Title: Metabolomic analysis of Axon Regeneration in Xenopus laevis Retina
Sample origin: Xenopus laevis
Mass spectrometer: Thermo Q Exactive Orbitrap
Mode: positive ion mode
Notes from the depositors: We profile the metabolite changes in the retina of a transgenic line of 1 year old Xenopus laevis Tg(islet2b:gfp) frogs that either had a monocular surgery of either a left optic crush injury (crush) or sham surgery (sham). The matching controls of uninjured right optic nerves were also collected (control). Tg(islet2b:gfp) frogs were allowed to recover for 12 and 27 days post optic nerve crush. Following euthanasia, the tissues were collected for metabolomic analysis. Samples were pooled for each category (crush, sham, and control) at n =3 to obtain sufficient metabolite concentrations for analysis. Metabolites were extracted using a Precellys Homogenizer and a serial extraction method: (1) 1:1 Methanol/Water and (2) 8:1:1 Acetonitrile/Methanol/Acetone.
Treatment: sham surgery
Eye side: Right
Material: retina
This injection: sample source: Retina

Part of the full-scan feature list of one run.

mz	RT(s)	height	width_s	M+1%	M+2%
566.344	230	1.4e5	12	-	-
326.377	230	1.2e5	9	-	-
368.424	230	1.2e5	10	-	-
212.143	230	1.2e5	13	-	-
522.317	230	1.1e5	10	-	-
205.079	231	1.3e6	10	13	-
298.309	231	1.2e6	12	22	-
104.107	231	1.1e6	8	-	-
316.211	231	7.4e5	10	18	-
166.072	231	6.8e5	14	-	-
198.097	231	6.2e5	13	-	-
337.239	231	6.0e5	10	-	-
133.076	231	5.9e5	12	-	-
324.150	231	5.1e5	8	21	-
318.291	231	4.5e5	13	-	-
360.361	231	4.0e5	13	-	-
344.227	231	3.9e5	12	16	-
256.175	231	3.6e5	9	-	-
300.201	231	3.3e5	13	-	-
460.268	231	3.0e5	9	-	-
146.117	231	2.9e5	12	-	-
836.520	231	2.8e5	9	67	-
532.383	231	2.4e5	13	-	-
258.278	231	2.3e5	12	-	-
378.197	231	2.1e5	14	-	-
134.081	231	2.1e5	8	-	-
233.200	231	1.9e5	12	-	-
476.305	231	1.8e5	13	-	-
228.232	231	1.7e5	10	-	-
352.181	231	1.6e5	10	-	-
320.288	231	1.6e5	12	-	-
328.138	231	1.5e5	6	-	-
298.346	231	1.5e5	10	-	-
348.325	231	1.5e5	8	-	-
240.180	231	1.4e5	12	-	-
444.330	231	1.3e5	15	-	-
514.315	231	1.3e5	9	-	-
230.247	231	1.3e5	12	-	-
599.388	231	1.2e5	12	-	-
233.128	231	1.1e5	23	-	-
